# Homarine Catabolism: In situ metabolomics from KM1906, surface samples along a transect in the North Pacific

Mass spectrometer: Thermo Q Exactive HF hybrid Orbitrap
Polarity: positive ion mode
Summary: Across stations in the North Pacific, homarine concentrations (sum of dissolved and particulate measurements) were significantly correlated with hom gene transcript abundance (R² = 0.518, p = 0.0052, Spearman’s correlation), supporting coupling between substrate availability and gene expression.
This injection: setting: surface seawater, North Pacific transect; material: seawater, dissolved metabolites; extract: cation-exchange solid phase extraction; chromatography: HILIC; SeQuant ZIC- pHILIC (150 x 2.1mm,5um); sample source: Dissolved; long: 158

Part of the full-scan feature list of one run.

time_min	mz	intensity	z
8.83	106.087	2.5e5	-
8.83	278.903	1.3e5	-
8.85	111.092	3.1e5	-
8.86	213.099	2.6e5	-
8.86	183.965	1.6e5	-
8.88	128.954	3.8e5	-
8.88	356.880	7.5e4	-
8.89	213.059	9.7e4	-
8.89	265.177	9.4e4	-
8.89	218.936	7.4e4	-
8.94	61.040	2.1e5	-
8.96	122.108	1.6e5	-
8.96	95.024	1.4e5	-
8.96	102.128	1.3e5	1
8.97	113.035	8.9e4	-
8.99	155.081	9.0e4	-
9.07	96.081	1.8e5	-
9.08	82.945	1.4e5	-
9.14	122.108	5.0e5	-
9.14	116.071	4.1e5	-
9.14	194.118	2.1e5	-
9.16	112.062	3.0e5	-
9.16	70.066	2.4e5	-
9.16	77.110	1.5e5	-
9.16	98.072	1.3e5	-
9.16	292.036	1.2e5	-
9.16	96.045	7.5e4	-
9.16	96.056	7.4e4	-
9.16	97.040	7.3e4	-
9.17	123.115	2.1e6	1
9.17	60.064	1.4e5	-
9.17	84.064	1.2e5	-
9.19	125.071	1.4e5	-
9.21	80.948	3.9e5	-
9.21	96.081	1.8e5	-
9.21	119.069	1.6e5	-
9.21	121.102	1.2e5	-
9.21	112.040	8.6e4	-
9.22	100.076	2.2e5	-
9.22	116.107	1.4e5	-
9.27	75.100	2.0e5	-
9.34	119.069	1.7e5	-
9.36	140.959	8.3e4	-
9.44	86.061	2.7e5	-
9.52	132.102	2.6e5	-
9.61	115.123	1.9e5	-
9.62	89.035	1.3e5	-
9.66	105.074	1.6e5	1
9.70	169.072	4.5e5	-
9.70	191.054	1.8e5	-
9.73	132.102	1.5e5	-
9.78	86.061	2.5e5	-
9.81	96.081	1.7e5	-
9.83	135.047	3.7e6	1
9.94	64.016	2.7e5	-
9.95	129.066	3.7e5	1
10.00	275.991	1.1e5	-
10.09	119.069	1.5e5	-
10.09	89.108	1.2e5	-
10.11	64.016	2.6e5	-
10.11	75.100	1.9e5	-
10.14	204.053	1.1e5	-
10.29	90.055	1.0e5	-
10.36	97.017	7.9e4	-
10.42	84.064	1.2e5	-
10.43	64.016	3.4e5	-
10.48	95.024	9.2e4	-
10.50	309.041	1.6e5	-
10.50	89.108	1.2e5	-
10.54	125.071	1.3e5	-
10.67	152.029	3.4e5	-
10.68	130.047	8.3e5	1
10.68	174.011	3.4e5	-
10.71	86.061	1.9e5	-
10.76	116.107	9.7e4	-
10.79	95.050	1.2e5	-
10.84	157.074	8.0e5	1
10.84	111.069	2.2e5	1
10.90	90.055	1.6e5	-
10.92	93.074	1.4e6	1
10.92	137.038	1.0e5	-
11.03	84.064	1.2e5	-
11.04	132.077	4.3e5	1
11.06	112.062	1.9e5	-
11.06	294.952	1.0e5	-
11.10	95.050	1.4e5	-
11.12	100.076	2.0e5	-
11.14	367.094	2.2e5	-
11.14	97.992	1.7e5	-
11.17	75.056	2.2e5	-
11.23	147.076	8.2e4	-
11.36	75.056	2.5e5	-
11.36	61.040	2.4e5	-
11.37	132.102	1.3e5	-
11.42	474.997	1.3e5	1
11.43	353.055	3.3e6	1
11.43	397.019	3.0e5	1
11.45	375.037	9.4e5	1
11.45	431.033	4.9e5	1
11.45	453.015	4.1e5	1
11.45	352.058	9.7e4	-
11.48	141.047	1.6e5	-
11.51	111.092	1.8e5	-
11.54	75.100	1.7e5	-
11.54	103.051	9.2e4	-
11.61	100.076	1.7e5	-
11.61	103.062	1.1e5	-
11.64	90.055	2.4e5	-
11.68	105.043	7.4e4	-
11.71	60.064	1.8e5	-
11.75	86.061	1.3e5	-
11.78	76.040	2.6e5	-
11.78	60.045	8.3e4	-
11.79	478.865	7.3e4	-
11.81	365.105	1.4e5	-
11.86	64.016	3.5e5	-
11.87	75.056	2.5e5	-
11.90	148.060	8.9e4	-
11.94	400.887	2.0e5	-
11.97	95.050	1.3e5	-
11.97	99.056	7.8e4	-
11.98	112.062	2.4e5	-
12.00	278.903	2.4e5	-
12.00	100.076	2.1e5	-
12.00	356.880	1.2e5	-
12.01	86.061	1.3e5	-
12.01	300.885	8.5e4	-
12.06	119.069	1.9e5	-
12.09	98.072	3.2e5	-
12.09	75.056	2.6e5	-
12.09	75.100	1.7e5	-
12.13	218.936	1.2e5	-
12.16	95.050	1.3e5	-
12.17	100.076	2.0e5	-
12.19	100.112	2.8e5	1
12.25	128.954	9.0e5	1
12.28	144.927	7.6e4	-
12.33	95.050	1.3e5	1
12.37	75.056	2.4e5	-
12.37	111.092	2.0e5	-
12.37	115.123	1.4e5	-
12.39	100.076	1.8e5	-
12.41	399.127	1.9e5	-
12.41	119.069	1.8e5	-
12.41	125.071	1.2e5	-
12.42	167.023	3.3e5	-
12.45	377.146	4.8e6	1
12.45	376.142	6.2e5	-
12.45	371.187	2.6e5	-
12.45	189.005	1.9e5	-
12.45	521.180	1.8e5	-
12.47	62.061	8.9e5	-
12.47	75.056	2.7e5	-
12.47	61.040	2.6e5	-
12.48	64.016	2.7e5	-
12.48	731.302	1.7e5	-
12.48	393.120	1.4e5	-
12.51	372.190	1.9e6	-
12.51	100.076	1.8e5	-
12.51	95.050	1.4e5	-
12.53	461.128	1.5e5	-
12.53	549.169	1.2e5	-
12.55	571.151	9.3e4	-
12.59	173.031	4.8e5	1
12.59	127.025	1.4e5	-
12.59	195.013	1.2e5	-
12.61	216.994	2.7e5	-
12.64	238.976	7.6e4	-
12.70	100.112	1.4e5	-
12.76	62.982	3.0e5	-
12.76	218.936	1.2e5	-
12.81	128.954	1.1e6	-
12.81	278.903	2.0e5	-
12.81	356.880	9.6e4	-
12.81	168.946	9.4e4	-
12.83	75.056	2.6e5	-
12.83	140.959	7.4e4	-
12.84	61.040	2.4e5	-
12.84	234.918	8.5e4	-
13.00	75.056	2.7e5	-
13.00	64.016	2.3e5	-
13.01	61.040	2.8e5	-
13.08	300.885	8.1e4	-
13.09	72.081	2.4e5	1
13.09	112.062	1.6e5	-
13.11	64.016	2.5e5	-
13.12	75.100	1.6e5	-
13.20	400.887	2.7e5	-
13.20	64.016	2.5e5	-
13.20	144.927	9.3e4	-
13.23	100.112	1.1e5	-
13.25	137.984	8.5e4	-
13.29	124.087	3.0e5	-
13.29	111.092	2.0e5	-
13.31	75.056	2.7e5	-
13.40	95.050	1.8e5	-
13.40	322.910	8.2e4	1
13.43	396.916	1.8e5	-
13.43	478.865	8.0e4	-
13.50	64.016	2.4e5	-
13.54	162.929	7.5e4	-
13.57	76.076	7.4e4	-
13.61	111.092	2.0e5	-
13.65	474.894	1.1e5	1
13.68	64.016	2.6e5	-
13.70	391.960	1.3e5	-
13.75	111.092	1.8e5	-
13.81	100.076	2.1e5	-
13.81	112.062	1.5e5	-
13.83	246.965	2.2e5	1
13.86	98.072	1.6e5	-
13.87	287.991	1.5e5	1
13.93	60.064	1.7e5	-
13.93	75.100	1.5e5	-
14.00	144.982	1.6e5	-
14.07	86.061	1.1e5	-
14.09	95.050	1.9e5	-
14.20	164.921	3.9e5	-
14.25	133.028	1.0e5	-
14.25	84.064	9.3e4	-
14.26	183.965	1.6e5	-
14.26	382.837	9.9e4	-
14.28	262.888	3.8e5	-
14.29	142.939	5.9e5	-
14.34	257.932	1.7e5	-
14.34	220.916	1.2e5	-
14.36	100.076	1.7e5	-
14.40	133.028	2.7e5	-
14.40	137.983	2.6e5	-
14.40	248.022	1.3e5	-
14.42	111.092	1.8e5	-
14.42	252.977	1.8e5	-
14.42	372.926	7.3e4	-
14.43	60.045	1.2e5	-
14.58	272.970	1.3e5	-
14.65	111.092	1.7e5	-
14.73	278.903	8.8e4	-
14.75	95.050	1.9e5	-
14.84	64.016	2.1e5	-
14.92	100.076	1.9e5	-
14.97	98.072	1.6e5	-
15.18	100.112	1.0e5	-
15.41	124.087	2.6e5	-
15.46	400.887	2.5e5	1
15.49	100.076	2.0e5	-
15.51	396.916	1.9e5	-
15.52	86.061	1.0e5	-
15.57	474.894	9.8e4	-
15.66	116.107	9.1e4	-
15.68	100.076	1.8e5	1
15.87	64.016	2.2e5	-
15.88	72.081	2.3e5	-
15.88	112.062	1.3e5	-
15.91	124.087	2.6e5	-
15.93	95.050	2.4e5	-
15.94	100.076	2.0e5	-
15.94	391.960	1.7e5	-
15.97	75.056	3.5e5	-
15.97	72.081	1.9e5	-
15.97	98.072	1.7e5	-
15.97	469.938	7.4e4	-
15.99	64.016	1.8e5	-
16.11	382.877	7.4e4	-
16.15	124.087	2.2e5	-
16.16	100.076	1.8e5	-
16.54	111.092	1.4e5	1
16.68	100.076	1.8e5	-
16.73	92.037	2.5e5	-
16.80	119.069	2.2e5	-
16.80	112.062	1.6e5	-
16.84	100.076	2.1e5	-
17.27	322.910	9.6e4	-
17.45	60.045	1.5e5	-
17.49	72.081	2.8e5	-
17.51	112.062	2.7e5	-
17.51	95.061	9.4e4	-
17.51	96.045	8.3e4	-
17.51	97.040	8.1e4	-
17.51	85.051	8.0e4	-
17.51	202.922	7.7e4	-
17.52	128.954	9.9e5	1
17.52	100.076	2.5e5	-
17.55	162.929	8.8e4	-
17.60	144.927	8.9e4	-
17.63	100.112	1.2e5	-
17.65	94.066	7.3e4	-
17.68	124.087	2.1e5	-
17.73	306.852	2.4e5	-
17.74	284.870	8.2e5	-
17.74	111.092	1.5e5	-
17.74	307.946	1.2e5	-
17.74	60.064	8.4e4	-
17.77	519.814	4.9e5	-
17.77	279.915	4.0e5	-
17.77	325.897	2.2e5	-
17.77	541.796	1.3e5	-
17.77	340.866	1.2e5	-
17.77	303.915	1.1e5	-
17.77	360.906	1.1e5	1
17.79	257.933	6.4e6	1
17.79	262.888	2.0e6	-
17.79	274.959	7.5e5	-
17.79	514.858	6.8e5	-
17.79	546.751	2.1e5	-
17.79	335.910	1.5e5	-
17.79	536.841	1.1e5	-
17.79	136.022	9.0e4	-
17.79	502.786	7.9e4	-
17.80	497.832	1.0e5	-
17.82	524.769	2.4e5	-
17.82	92.037	2.2e5	-
17.82	100.076	2.0e5	-
17.82	776.739	8.4e4	-
17.88	362.847	9.7e4	-
17.88	347.878	8.2e4	-
18.03	124.087	2.1e5	-
18.21	100.076	1.9e5	1
18.28	124.087	1.9e5	-
18.32	337.899	4.6e5	-
18.32	100.076	2.0e5	-
18.32	354.926	1.3e5	-
18.32	386.818	9.0e4	-
18.32	359.881	7.6e4	-
18.33	342.854	1.9e5	-
18.35	364.836	1.6e5	-
18.41	100.076	1.9e5	-
18.54	124.087	1.9e5	-
18.74	64.016	1.8e5	-
18.80	98.072	1.4e5	-
18.83	64.016	1.8e5	-
19.07	123.040	1.5e5	-
19.13	100.076	2.0e5	-
19.21	92.037	1.6e5	-
19.21	98.072	1.4e5	-
19.27	124.087	1.9e5	-
19.27	64.016	1.7e5	-
19.38	62.061	3.1e5	-
19.54	62.061	3.2e5	-
19.61	124.087	1.7e5	-
19.69	92.037	1.6e5	-
20.02	100.076	2.3e5	-
20.02	112.062	1.5e5	-
20.02	210.058	1.4e5	-
20.03	86.061	1.1e5	-
20.05	98.072	1.6e5	-
20.07	102.092	9.4e4	-
20.08	62.061	3.4e5	-
20.08	119.069	2.5e5	-
20.11	113.108	3.1e5	-
20.11	124.087	1.9e5	-
20.13	64.016	2.1e5	-
20.39	60.045	2.1e5	-
20.55	98.072	1.5e5	-
20.56	124.087	1.7e5	-
20.56	137.984	1.3e5	-
20.56	102.092	7.9e4	-
20.67	62.061	3.1e5	-
20.80	62.061	3.1e5	-
20.83	98.072	1.5e5	-
20.83	177.055	7.4e4	-
20.84	216.085	7.9e5	-
20.84	113.108	3.1e5	-
20.84	119.069	2.5e5	-
20.84	72.081	2.2e5	-
20.84	212.074	1.7e5	-
20.84	236.072	1.1e5	-
20.86	231.116	2.8e6	-
20.86	112.062	1.5e5	-
20.86	102.092	1.0e5	-
20.89	98.072	1.7e5	-
20.92	170.027	9.2e4	-
21.03	216.094	9.0e4	-
21.04	62.061	3.2e5	-
21.28	229.072	7.3e4	-
21.29	113.108	3.0e5	-
21.54	62.061	2.9e5	-
21.68	214.089	1.8e7	1
21.68	228.069	6.4e5	-
21.68	95.050	5.3e5	-
21.68	230.085	1.0e5	-
21.71	100.076	1.9e5	-
21.79	93.022	7.4e4	-
21.82	100.076	1.9e5	-
21.84	136.022	8.3e4	-
21.92	141.000	5.0e5	-
21.92	217.089	9.5e4	-
